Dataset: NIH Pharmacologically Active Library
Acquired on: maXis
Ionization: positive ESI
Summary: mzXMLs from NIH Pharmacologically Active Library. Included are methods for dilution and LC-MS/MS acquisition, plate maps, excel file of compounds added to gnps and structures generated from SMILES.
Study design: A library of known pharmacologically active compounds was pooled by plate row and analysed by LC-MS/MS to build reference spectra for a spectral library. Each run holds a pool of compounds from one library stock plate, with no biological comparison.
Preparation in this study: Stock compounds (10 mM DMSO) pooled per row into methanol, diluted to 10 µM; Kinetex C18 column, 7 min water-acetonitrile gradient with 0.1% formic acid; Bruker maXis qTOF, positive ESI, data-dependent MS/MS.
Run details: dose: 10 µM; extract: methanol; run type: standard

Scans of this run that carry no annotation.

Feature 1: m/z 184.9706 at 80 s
Product m/z & Height \\
97.965 & 36 \\
100.948 & 35 \\
115.063 & 57 \\
116.970 & 42 \\
124.968 & 100 \\
128.963 & 28 \\
133.981 & 57 \\
148.959 & 19 \\
156.074 & 55 \\
156.968 & 44 \\
175.014 & 19 \\

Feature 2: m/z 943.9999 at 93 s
Product m/z & Height \\
218.136 & 6 \\
286.903 & 38 \\
361.852 & 29 \\
447.879 & 46 \\
475.125 & 48 \\
547.327 & 34 \\
565.742 & 60 \\
748.576 & 23 \\
763.175 & 43 \\
763.654 & 60 \\
765.035 & 16 \\
825.601 & 51 \\
843.534 & 33 \\
893.820 & 46 \\
911.689 & 24 \\
922.031 & 22 \\
943.994 & 100 \\

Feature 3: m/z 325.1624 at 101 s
Product m/z & Height \\
98.974 & 27 \\
99.931 & 14 \\
109.100 & 23 \\
110.033 & 22 \\
135.026 & 42 \\
149.985 & 26 \\
150.998 & 21 \\
152.057 & 100 \\
153.041 & 19 \\
153.060 & 47 \\
153.986 & 8 \\
157.010 & 27 \\
170.021 & 14 \\
174.012 & 19 \\
212.914 & 21 \\
304.906 & 28 \\
309.193 & 21 \\

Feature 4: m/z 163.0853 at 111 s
Product m/z & Height \\
98.970 & 38 \\
100.954 & 32 \\
110.031 & 32 \\
116.936 & 39 \\
118.924 & 27 \\
119.964 & 28 \\
126.972 & 34 \\
128.958 & 20 \\
132.080 & 36 \\
134.048 & 40 \\
134.841 & 31 \\
135.029 & 100 \\
137.053 & 22 \\
141.997 & 32 \\
148.158 & 27 \\
152.055 & 45 \\
153.040 & 61 \\
153.065 & 40 \\

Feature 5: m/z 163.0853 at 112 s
Product m/z & Height \\
50.018 & 16 \\
102.930 & 28 \\
109.025 & 27 \\
109.048 & 20 \\
110.034 & 50 \\
122.040 & 33 \\
126.970 & 14 \\
134.045 & 39 \\
135.030 & 100 \\
135.100 & 31 \\
136.962 & 18 \\
151.040 & 21 \\
152.057 & 91 \\
153.040 & 26 \\

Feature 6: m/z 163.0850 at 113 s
Product m/z & Height \\
49.036 & 22 \\
107.031 & 19 \\
110.034 & 41 \\
134.045 & 16 \\
135.029 & 100 \\
135.154 & 6 \\
144.003 & 60 \\
152.056 & 67 \\
153.041 & 19 \\
153.898 & 20 \\
154.079 & 5 \\
155.081 & 11 \\

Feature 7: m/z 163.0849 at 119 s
Product m/z & Height \\
62.033 & 8 \\
66.071 & 8 \\
75.069 & 8 \\
90.907 & 10 \\
94.036 & 9 \\
105.866 & 8 \\
109.102 & 11 \\
110.036 & 36 \\
111.035 & 9 \\
111.136 & 10 \\
119.037 & 8 \\
121.138 & 9 \\
127.010 & 10 \\
134.055 & 8 \\
135.030 & 100 \\
137.942 & 8 \\
152.056 & 83 \\
153.041 & 16 \\

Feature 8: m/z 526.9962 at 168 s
Product m/z & Height \\
46.916 & 14 \\
84.112 & 15 \\
147.809 & 15 \\
148.989 & 47 \\
150.977 & 20 \\
162.989 & 15 \\
164.986 & 100 \\
188.928 & 22 \\
236.733 & 14 \\
274.991 & 96 \\
275.987 & 22 \\
276.001 & 13 \\
276.009 & 20 \\
282.213 & 17 \\
336.817 & 15 \\
350.870 & 13 \\
374.374 & 23 \\
446.839 & 14 \\

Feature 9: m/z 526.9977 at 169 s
Product m/z & Height \\
75.945 & 7 \\
132.991 & 6 \\
148.991 & 92 \\
149.989 & 14 \\
151.001 & 9 \\
158.105 & 9 \\
164.824 & 7 \\
164.984 & 63 \\
168.979 & 8 \\
171.997 & 8 \\
209.127 & 7 \\
263.017 & 8 \\
274.100 & 8 \\
274.992 & 100 \\
275.988 & 24 \\
276.993 & 8 \\
277.992 & 11 \\
331.936 & 8 \\

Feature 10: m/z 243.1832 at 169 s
Product m/z & Height \\
88.058 & 9 \\
94.070 & 31 \\
99.951 & 31 \\
102.094 & 100 \\
105.069 & 25 \\
123.119 & 27 \\
123.938 & 9 \\
128.107 & 21 \\
142.189 & 26 \\
165.973 & 30 \\
184.168 & 15 \\
211.859 & 20 \\
215.116 & 30 \\

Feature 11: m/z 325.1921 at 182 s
Product m/z & Height \\
129.053 & 26 \\
161.084 & 28 \\
167.073 & 33 \\
180.082 & 32 \\
182.083 & 29 \\
184.075 & 42 \\
186.058 & 25 \\
195.089 & 40 \\
197.062 & 25 \\
198.088 & 26 \\
226.118 & 27 \\
228.014 & 41 \\
236.103 & 25 \\
253.138 & 45 \\
278.165 & 32 \\
279.148 & 25 \\
308.168 & 29 \\
325.192 & 100 \\

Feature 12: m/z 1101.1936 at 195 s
Product m/z & Height \\
163.117 & 27 \\
163.148 & 74 \\
180.174 & 100 \\
181.179 & 30 \\
182.182 & 35 \\
236.042 & 23 \\
242.098 & 25 \\
404.162 & 18 \\
472.980 & 22 \\
607.002 & 23 \\
609.766 & 24 \\
677.984 & 17 \\
704.841 & 18 \\
732.700 & 18 \\
756.931 & 23 \\
965.701 & 18 \\
1030.868 & 23 \\
1092.083 & 29 \\

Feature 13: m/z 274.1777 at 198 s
Product m/z & Height \\
101.951 & 23 \\
167.072 & 100 \\
180.087 & 30 \\
180.943 & 41 \\
183.927 & 20 \\
186.025 & 20 \\
186.085 & 26 \\
196.060 & 23 \\
198.924 & 40 \\
209.809 & 24 \\
212.955 & 30 \\
214.123 & 21 \\
216.943 & 48 \\
226.124 & 47 \\
230.075 & 53 \\
234.942 & 25 \\
252.964 & 28 \\
256.164 & 25 \\

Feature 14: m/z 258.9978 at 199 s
Product m/z & Height \\
105.067 & 22 \\
107.088 & 22 \\
121.098 & 22 \\
135.174 & 10 \\
143.083 & 9 \\
160.885 & 19 \\
163.149 & 100 \\
169.067 & 17 \\
180.184 & 16 \\
180.903 & 20 \\
181.171 & 16 \\
185.114 & 15 \\
188.919 & 22 \\
199.104 & 7 \\
201.089 & 23 \\
206.908 & 9 \\
227.053 & 6 \\

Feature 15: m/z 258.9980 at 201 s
Product m/z & Height \\
103.059 & 20 \\
105.067 & 19 \\
106.926 & 19 \\
107.059 & 16 \\
107.086 & 16 \\
115.965 & 15 \\
117.067 & 14 \\
122.108 & 12 \\
163.145 & 100 \\
164.150 & 21 \\
172.109 & 22 \\
180.167 & 59 \\
184.113 & 26 \\
187.216 & 4 \\
198.133 & 19 \\
214.118 & 19 \\
223.114 & 16 \\

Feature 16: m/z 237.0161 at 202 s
Product m/z & Height \\
97.997 & 26 \\
111.012 & 100 \\
111.050 & 6 \\
113.043 & 16 \\
126.001 & 24 \\
127.004 & 17 \\
133.075 & 19 \\
138.968 & 22 \\
155.059 & 22 \\
157.975 & 14 \\
166.959 & 21 \\
171.079 & 27 \\
173.102 & 17 \\
187.034 & 18 \\
198.947 & 18 \\
203.873 & 25 \\

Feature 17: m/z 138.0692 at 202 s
Product m/z & Height \\
47.107 & 93 \\
52.425 & 100 \\
58.785 & 33 \\
61.659 & 95 \\
77.830 & 8 \\
98.998 & 18 \\
107.999 & 34 \\
120.495 & 75 \\
125.010 & 82 \\

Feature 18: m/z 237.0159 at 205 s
Product m/z & Height \\
105.069 & 26 \\
107.051 & 23 \\
111.012 & 100 \\
113.033 & 27 \\
116.940 & 26 \\
117.061 & 29 \\
121.041 & 31 \\
122.976 & 24 \\
123.082 & 23 \\
127.010 & 54 \\
127.026 & 31 \\
129.060 & 24 \\
143.999 & 26 \\
156.978 & 23 \\
185.003 & 29 \\
199.053 & 37 \\
202.004 & 25 \\
222.853 & 25 \\

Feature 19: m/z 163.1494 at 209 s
Product m/z & Height \\
74.068 & 16 \\
83.871 & 32 \\
91.054 & 70 \\
93.069 & 35 \\
94.069 & 30 \\
95.084 & 100 \\
96.089 & 29 \\
103.051 & 38 \\
105.069 & 62 \\
107.084 & 71 \\
109.042 & 25 \\
109.102 & 71 \\
114.051 & 26 \\
121.099 & 76 \\
122.100 & 35 \\
133.102 & 34 \\
135.116 & 37 \\
136.118 & 52 \\

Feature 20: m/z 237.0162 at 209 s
Product m/z & Height \\
98.006 & 35 \\
102.984 & 29 \\
108.998 & 19 \\
110.008 & 21 \\
110.914 & 18 \\
111.013 & 100 \\
119.020 & 18 \\
125.996 & 47 \\
127.011 & 66 \\
137.139 & 19 \\
155.057 & 42 \\
176.979 & 21 \\
180.168 & 20 \\
181.005 & 21 \\
183.083 & 21 \\
187.034 & 22 \\
189.051 & 40 \\
237.019 & 35 \\

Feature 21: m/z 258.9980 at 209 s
Product m/z & Height \\
62.093 & 4 \\
69.896 & 4 \\
91.065 & 4 \\
95.108 & 5 \\
105.067 & 4 \\
107.084 & 6 \\
121.101 & 8 \\
132.089 & 5 \\
135.118 & 15 \\
144.013 & 4 \\
144.080 & 4 \\
155.845 & 4 \\
160.043 & 5 \\
163.147 & 100 \\
164.150 & 21 \\
180.173 & 35 \\
181.178 & 6 \\
213.068 & 5 \\

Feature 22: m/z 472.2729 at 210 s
Product m/z & Height \\
163.145 & 100 \\
164.148 & 16 \\
176.934 & 15 \\
178.103 & 6 \\
179.957 & 13 \\
180.173 & 65 \\
181.174 & 17 \\
195.044 & 12 \\
196.015 & 8 \\
223.097 & 9 \\
293.846 & 15 \\
313.830 & 15 \\
346.918 & 14 \\
368.898 & 13 \\
377.457 & 17 \\
468.541 & 5 \\

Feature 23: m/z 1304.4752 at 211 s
Product m/z & Height \\
144.008 & 8 \\
219.117 & 9 \\
220.114 & 1 \\
221.111 & 1 \\
241.097 & 55 \\
242.099 & 4 \\
243.097 & 5 \\
450.146 & 100 \\
451.150 & 19 \\
452.147 & 7 \\
453.143 & 1 \\

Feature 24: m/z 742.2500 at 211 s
Product m/z & Height \\
144.009 & 59 \\
158.964 & 9 \\
219.115 & 45 \\
220.109 & 12 \\
221.095 & 12 \\
237.132 & 10 \\
241.096 & 100 \\
242.095 & 9 \\
304.032 & 10 \\
313.330 & 11 \\
401.242 & 9 \\
428.152 & 18 \\
450.146 & 53 \\
451.142 & 26 \\
452.169 & 12 \\
485.946 & 12 \\
585.854 & 11 \\
614.030 & 10 \\

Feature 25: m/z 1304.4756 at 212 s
Product m/z & Height \\
65.022 & 2 \\
144.008 & 14 \\
219.117 & 18 \\
220.114 & 3 \\
233.024 & 3 \\
241.096 & 54 \\
241.154 & 2 \\
242.099 & 12 \\
243.129 & 3 \\
259.111 & 3 \\
268.067 & 2 \\
301.925 & 2 \\
428.160 & 2 \\
449.168 & 2 \\
450.145 & 100 \\
451.150 & 22 \\
452.147 & 6 \\
894.540 & 2 \\

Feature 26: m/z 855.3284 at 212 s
Product m/z & Height \\
52.949 & 8 \\
109.081 & 8 \\
144.011 & 19 \\
192.043 & 28 \\
219.114 & 77 \\
220.120 & 18 \\
237.124 & 23 \\
239.123 & 11 \\
241.094 & 10 \\
370.306 & 12 \\
413.146 & 10 \\
428.166 & 100 \\
429.167 & 12 \\
430.162 & 18 \\
436.898 & 9 \\
577.080 & 11 \\
669.846 & 9 \\
672.744 & 11 \\

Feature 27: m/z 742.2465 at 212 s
Product m/z & Height \\
93.035 & 15 \\
109.881 & 17 \\
144.010 & 48 \\
177.156 & 18 \\
201.077 & 14 \\
219.115 & 58 \\
241.096 & 86 \\
242.100 & 19 \\
244.106 & 16 \\
314.169 & 15 \\
316.101 & 15 \\
317.135 & 16 \\
407.261 & 15 \\
450.138 & 100 \\
451.149 & 28 \\
452.151 & 15 \\
639.888 & 17 \\
688.989 & 14 \\

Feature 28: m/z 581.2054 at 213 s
Product m/z & Height \\
164.926 & 15 \\
183.032 & 15 \\
187.077 & 16 \\
199.953 & 16 \\
218.171 & 15 \\
219.119 & 18 \\
227.068 & 19 \\
229.932 & 21 \\
237.122 & 19 \\
243.062 & 23 \\
260.878 & 17 \\
289.104 & 100 \\
289.139 & 19 \\
290.100 & 28 \\
291.112 & 21 \\
359.184 & 16 \\
386.900 & 17 \\
461.215 & 14 \\

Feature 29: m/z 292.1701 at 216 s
Product m/z & Height \\
76.034 & 60 \\
112.075 & 86 \\
119.086 & 56 \\
128.061 & 77 \\
142.073 & 100 \\
144.054 & 50 \\
145.097 & 54 \\
153.050 & 52 \\
153.077 & 53 \\
165.063 & 56 \\
167.084 & 74 \\
169.070 & 53 \\
174.099 & 52 \\
184.092 & 69 \\
191.076 & 55 \\
234.966 & 56 \\
248.887 & 53 \\
262.079 & 50 \\

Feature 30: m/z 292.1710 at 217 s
Product m/z & Height \\
94.064 & 25 \\
112.075 & 54 \\
115.054 & 25 \\
128.065 & 28 \\
129.070 & 33 \\
130.078 & 17 \\
141.067 & 29 \\
142.077 & 24 \\
143.084 & 21 \\
145.063 & 22 \\
152.061 & 42 \\
157.105 & 17 \\
159.077 & 25 \\
165.071 & 38 \\
166.074 & 30 \\
167.085 & 100 \\
168.087 & 20 \\
185.091 & 21 \\

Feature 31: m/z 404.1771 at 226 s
Product m/z & Height \\
111.147 & 56 \\
135.112 & 88 \\
158.887 & 56 \\
165.074 & 68 \\
183.032 & 47 \\
187.105 & 54 \\
219.025 & 49 \\
226.113 & 76 \\
227.071 & 66 \\
228.095 & 64 \\
240.108 & 100 \\
245.074 & 49 \\
248.147 & 63 \\
263.076 & 51 \\
263.111 & 83 \\
315.087 & 71 \\
319.836 & 53 \\
371.944 & 73 \\

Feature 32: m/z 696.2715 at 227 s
Product m/z & Height \\
140.087 & 3 \\
213.997 & 3 \\
248.144 & 3 \\
269.037 & 3 \\
288.098 & 3 \\
309.071 & 3 \\
324.878 & 3 \\
344.790 & 3 \\
376.302 & 3 \\
378.882 & 3 \\
400.075 & 3 \\
404.173 & 100 \\
405.172 & 21 \\
406.177 & 11 \\
526.552 & 3 \\
692.862 & 3 \\
692.919 & 3 \\
693.386 & 3 \\

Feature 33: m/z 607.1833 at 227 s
Product m/z & Height \\
130.129 & 5 \\
133.102 & 5 \\
160.872 & 6 \\
193.931 & 5 \\
201.001 & 5 \\
230.023 & 5 \\
250.104 & 5 \\
263.153 & 5 \\
305.063 & 6 \\
313.943 & 6 \\
315.083 & 100 \\
316.087 & 27 \\
317.089 & 10 \\
317.164 & 5 \\
333.094 & 23 \\
345.045 & 5 \\
362.205 & 6 \\
411.102 & 5 \\

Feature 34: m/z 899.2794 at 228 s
Product m/z & Height \\
58.991 & 10 \\
70.895 & 10 \\
110.067 & 9 \\
170.130 & 12 \\
194.836 & 13 \\
226.121 & 10 \\
315.081 & 100 \\
316.088 & 23 \\
333.091 & 46 \\
370.824 & 10 \\
417.076 & 11 \\
431.887 & 10 \\
435.913 & 11 \\
458.045 & 11 \\
508.795 & 10 \\
585.170 & 10 \\
684.978 & 11 \\
716.062 & 10 \\

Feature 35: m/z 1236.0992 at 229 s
Product m/z & Height \\
132.992 & 40 \\
135.981 & 64 \\
195.094 & 48 \\
283.116 & 52 \\
294.942 & 40 \\
298.143 & 43 \\
299.017 & 53 \\
347.182 & 40 \\
360.272 & 40 \\
674.403 & 46 \\
791.101 & 47 \\
798.963 & 41 \\
842.628 & 43 \\
900.767 & 58 \\
943.970 & 100 \\
944.988 & 41 \\
945.961 & 44 \\
1065.899 & 40 \\

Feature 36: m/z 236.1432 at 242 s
Product m/z & Height \\
104.966 & 33 \\
107.088 & 33 \\
124.113 & 51 \\
126.968 & 35 \\
134.980 & 12 \\
135.908 & 5 \\
136.048 & 53 \\
137.069 & 39 \\
138.045 & 30 \\
142.118 & 100 \\
143.123 & 40 \\
144.977 & 45 \\
150.964 & 26 \\
177.962 & 46 \\

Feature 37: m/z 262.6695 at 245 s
Product m/z & Height \\
100.110 & 69 \\
120.972 & 66 \\
120.986 & 73 \\
148.054 & 70 \\
158.874 & 49 \\
163.139 & 55 \\
169.073 & 55 \\
177.093 & 81 \\
182.072 & 58 \\
182.930 & 60 \\
184.114 & 100 \\
185.106 & 60 \\
186.083 & 55 \\
197.244 & 51 \\
198.114 & 54 \\
199.113 & 76 \\
213.134 & 70 \\
252.097 & 55 \\

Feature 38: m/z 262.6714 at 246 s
Product m/z & Height \\
100.110 & 81 \\
101.953 & 61 \\
118.045 & 62 \\
124.042 & 54 \\
141.950 & 59 \\
148.058 & 100 \\
156.070 & 57 \\
184.107 & 53 \\
195.094 & 59 \\
198.115 & 96 \\
199.119 & 63 \\
204.078 & 55 \\
205.117 & 54 \\
213.134 & 99 \\
223.059 & 92 \\
225.077 & 93 \\
240.092 & 78 \\
254.098 & 53 \\

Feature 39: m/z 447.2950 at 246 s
Product m/z & Height \\
133.070 & 43 \\
156.139 & 45 \\
171.097 & 26 \\
185.112 & 38 \\
202.103 & 8 \\
226.987 & 22 \\
307.963 & 47 \\
313.192 & 15 \\
330.853 & 45 \\
334.731 & 35 \\
341.229 & 26 \\
387.007 & 17 \\
388.437 & 27 \\
388.900 & 36 \\
447.294 & 100 \\

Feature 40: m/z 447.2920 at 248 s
Product m/z & Height \\
80.871 & 10 \\
156.953 & 16 \\
161.089 & 10 \\
183.027 & 13 \\
215.122 & 13 \\
242.014 & 9 \\
271.011 & 12 \\
295.191 & 15 \\
295.753 & 17 \\
297.086 & 10 \\
315.765 & 13 \\
342.241 & 11 \\
357.203 & 7 \\
358.227 & 14 \\
378.839 & 7 \\
385.211 & 10 \\
416.836 & 9 \\
447.291 & 100 \\

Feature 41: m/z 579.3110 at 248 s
Product m/z & Height \\
46.928 & 19 \\
158.979 & 27 \\
174.094 & 22 \\
213.057 & 22 \\
227.996 & 22 \\
228.143 & 24 \\
253.071 & 25 \\
259.908 & 20 \\
286.148 & 27 \\
320.142 & 19 \\
352.210 & 20 \\
362.184 & 100 \\
363.184 & 35 \\
365.192 & 22 \\
420.962 & 26 \\
432.826 & 20 \\
442.491 & 28 \\
535.297 & 20 \\

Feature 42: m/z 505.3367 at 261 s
Product m/z & Height \\
127.896 & 11 \\
232.969 & 15 \\
296.852 & 9 \\
323.204 & 10 \\
339.800 & 10 \\
355.921 & 12 \\
362.852 & 11 \\
367.016 & 11 \\
374.824 & 9 \\
392.814 & 12 \\
421.179 & 14 \\
424.695 & 14 \\
433.149 & 13 \\
435.194 & 11 \\
443.177 & 11 \\
449.227 & 11 \\
467.877 & 10 \\
505.333 & 100 \\

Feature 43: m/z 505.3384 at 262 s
Product m/z & Height \\
107.961 & 87 \\
113.052 & 79 \\
145.023 & 83 \\
155.066 & 62 \\
166.995 & 59 \\
167.150 & 65 \\
253.106 & 62 \\
257.999 & 100 \\
341.409 & 68 \\
348.993 & 75 \\
349.034 & 70 \\
368.050 & 65 \\
404.354 & 81 \\
418.508 & 71 \\
436.228 & 68 \\
438.218 & 65 \\
461.741 & 78 \\
503.150 & 86 \\

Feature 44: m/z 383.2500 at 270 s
Product m/z & Height \\
72.888 & 32 \\
81.880 & 29 \\
96.083 & 23 \\
102.096 & 23 \\
120.082 & 29 \\
146.908 & 26 \\
152.059 & 38 \\
153.075 & 24 \\
162.213 & 34 \\
165.070 & 38 \\
167.086 & 100 \\
168.085 & 30 \\
187.129 & 24 \\
196.110 & 37 \\
198.133 & 23 \\
199.056 & 24 \\
280.867 & 27 \\
383.248 & 32 \\

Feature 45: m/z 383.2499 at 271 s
Product m/z & Height \\
66.991 & 23 \\
71.887 & 19 \\
153.067 & 20 \\
165.075 & 26 \\
166.068 & 20 \\
167.086 & 100 \\
168.094 & 20 \\
179.111 & 23 \\
196.121 & 27 \\
228.865 & 23 \\
267.934 & 30 \\
284.149 & 20 \\
323.218 & 23 \\
324.232 & 21 \\
355.936 & 22 \\
366.216 & 24 \\
370.820 & 23 \\
383.256 & 40 \\

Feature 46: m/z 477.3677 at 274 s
Product m/z & Height \\
109.977 & 15 \\
163.111 & 16 \\
167.132 & 23 \\
185.106 & 20 \\
199.115 & 14 \\
246.972 & 19 \\
250.175 & 100 \\
251.096 & 17 \\
251.180 & 13 \\
271.969 & 13 \\
297.058 & 18 \\
301.075 & 13 \\
379.951 & 14 \\
397.035 & 15 \\
458.250 & 13 \\
474.254 & 13 \\
475.290 & 14 \\
475.332 & 15 \\

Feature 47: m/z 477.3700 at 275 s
Product m/z & Height \\
111.081 & 11 \\
172.943 & 10 \\
174.067 & 9 \\
202.973 & 9 \\
211.097 & 11 \\
241.194 & 12 \\
250.177 & 100 \\
251.093 & 11 \\
251.178 & 35 \\
291.027 & 10 \\
295.848 & 9 \\
315.164 & 11 \\
344.254 & 11 \\
401.166 & 11 \\
417.222 & 11 \\
475.282 & 18 \\
475.359 & 9 \\
475.390 & 13 \\

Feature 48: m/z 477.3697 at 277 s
Product m/z & Height \\
114.044 & 8 \\
152.062 & 7 \\
190.979 & 8 \\
204.758 & 9 \\
218.092 & 9 \\
247.987 & 7 \\
250.141 & 13 \\
250.177 & 100 \\
251.179 & 23 \\
251.273 & 9 \\
253.952 & 7 \\
255.916 & 7 \\
258.937 & 8 \\
261.960 & 7 \\
279.175 & 7 \\
356.846 & 9 \\
474.241 & 11 \\
475.280 & 10 \\

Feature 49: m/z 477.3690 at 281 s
Product m/z & Height \\
81.988 & 12 \\
165.071 & 10 \\
167.083 & 12 \\
168.090 & 17 \\
169.085 & 18 \\
198.119 & 12 \\
203.035 & 10 \\
209.879 & 15 \\
215.116 & 20 \\
226.148 & 11 \\
249.135 & 14 \\
250.176 & 100 \\
251.181 & 33 \\
251.828 & 14 \\
280.157 & 13 \\
319.123 & 13 \\
461.797 & 9 \\
475.310 & 21 \\

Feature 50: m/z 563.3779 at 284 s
Product m/z & Height \\
116.109 & 24 \\
120.985 & 15 \\
197.020 & 18 \\
222.915 & 30 \\
233.064 & 21 \\
309.169 & 24 \\
319.921 & 16 \\
335.226 & 16 \\
373.881 & 29 \\
374.859 & 17 \\
378.820 & 18 \\
381.987 & 17 \\
388.170 & 21 \\
413.960 & 20 \\
459.900 & 17 \\
539.829 & 15 \\
561.360 & 64 \\
563.372 & 100 \\

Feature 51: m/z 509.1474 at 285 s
Product m/z & Height \\
96.077 & 30 \\
139.977 & 31 \\
157.075 & 30 \\
167.087 & 36 \\
180.098 & 38 \\
190.842 & 27 \\
197.963 & 39 \\
216.949 & 100 \\
259.918 & 25 \\
263.916 & 29 \\
293.062 & 25 \\
302.853 & 30 \\
305.168 & 27 \\
310.167 & 27 \\
322.012 & 80 \\
412.058 & 38 \\
477.067 & 26 \\
509.148 & 56 \\

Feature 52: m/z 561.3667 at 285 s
Product m/z & Height \\
209.130 & 26 \\
226.079 & 36 \\
252.897 & 24 \\
307.177 & 26 \\
315.822 & 29 \\
323.197 & 31 \\
348.905 & 33 \\
402.851 & 25 \\
409.755 & 29 \\
424.466 & 42 \\
428.844 & 25 \\
440.885 & 32 \\
447.365 & 37 \\
506.137 & 28 \\
534.758 & 25 \\
538.336 & 25 \\
559.276 & 31 \\
561.362 & 100 \\

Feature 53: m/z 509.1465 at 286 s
Product m/z & Height \\
96.080 & 15 \\
141.074 & 12 \\
152.051 & 18 \\
167.083 & 21 \\
175.135 & 12 \\
216.951 & 100 \\
217.956 & 19 \\
231.112 & 11 \\
277.178 & 18 \\
282.002 & 12 \\
288.862 & 14 \\
313.028 & 13 \\
322.008 & 43 \\
323.025 & 12 \\
329.044 & 15 \\
367.130 & 11 \\
412.051 & 23 \\
466.935 & 11 \\

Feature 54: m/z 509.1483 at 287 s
Product m/z & Height \\
96.082 & 11 \\
97.085 & 9 \\
152.060 & 10 \\
153.072 & 7 \\
167.047 & 6 \\
167.084 & 22 \\
168.083 & 18 \\
172.120 & 7 \\
181.101 & 11 \\
206.931 & 6 \\
216.950 & 100 \\
248.148 & 7 \\
276.178 & 9 \\
313.028 & 8 \\
322.009 & 18 \\
329.053 & 8 \\
412.051 & 11 \\
509.144 & 17 \\

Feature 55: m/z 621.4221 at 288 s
Product m/z & Height \\
140.955 & 14 \\
168.132 & 13 \\
194.233 & 12 \\
199.090 & 11 \\
216.777 & 14 \\
269.794 & 11 \\
278.759 & 9 \\
279.108 & 12 \\
293.177 & 11 \\
305.164 & 9 \\
315.104 & 11 \\
391.203 & 11 \\
396.805 & 12 \\
432.831 & 9 \\
522.640 & 15 \\
561.358 & 13 \\
619.397 & 13 \\
621.419 & 100 \\

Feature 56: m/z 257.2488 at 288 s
Product m/z & Height \\
66.066 & 15 \\
90.043 & 14 \\
91.049 & 12 \\
96.083 & 13 \\
96.120 & 13 \\
106.066 & 16 \\
107.051 & 11 \\
146.937 & 15 \\
165.068 & 17 \\
167.080 & 40 \\
178.073 & 12 \\
179.080 & 12 \\
184.112 & 14 \\
191.084 & 12 \\
196.110 & 28 \\
198.120 & 14 \\
216.950 & 100 \\
217.951 & 20 \\

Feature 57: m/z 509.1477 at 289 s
Product m/z & Height \\
91.053 & 8 \\
96.081 & 13 \\
109.089 & 9 \\
129.068 & 7 \\
144.080 & 5 \\
152.060 & 6 \\
165.071 & 12 \\
166.080 & 6 \\
167.085 & 47 \\
168.099 & 8 \\
216.951 & 100 \\
217.952 & 6 \\
276.172 & 15 \\
312.025 & 16 \\
322.005 & 40 \\
323.011 & 6 \\
412.057 & 19 \\
509.142 & 23 \\

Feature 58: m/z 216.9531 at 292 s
Product m/z & Height \\
47.995 & 7 \\
50.952 & 8 \\
51.041 & 5 \\
55.978 & 6 \\
89.039 & 37 \\
90.044 & 14 \\
136.848 & 7 \\
143.097 & 5 \\
145.068 & 5 \\
158.079 & 5 \\
182.096 & 5 \\
188.034 & 5 \\
216.950 & 100 \\

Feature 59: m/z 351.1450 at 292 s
Product m/z & Height \\
89.039 & 2 \\
90.046 & 3 \\
96.081 & 5 \\
106.063 & 2 \\
152.059 & 5 \\
165.068 & 4 \\
166.075 & 3 \\
167.085 & 31 \\
168.088 & 8 \\
181.100 & 2 \\
188.137 & 3 \\
196.112 & 2 \\
216.950 & 100 \\
217.954 & 10 \\
276.173 & 2 \\
293.201 & 92 \\
294.201 & 16 \\
295.207 & 3 \\

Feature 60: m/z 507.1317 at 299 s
Product m/z & Height \\
96.080 & 5 \\
151.050 & 6 \\
152.061 & 14 \\
165.067 & 23 \\
166.076 & 12 \\
167.084 & 100 \\
168.085 & 16 \\
171.102 & 5 \\
181.098 & 12 \\
193.088 & 7 \\
208.112 & 5 \\
216.948 & 21 \\
217.954 & 5 \\
276.166 & 7 \\
283.990 & 8 \\
312.018 & 6 \\
319.992 & 18 \\
507.124 & 34 \\
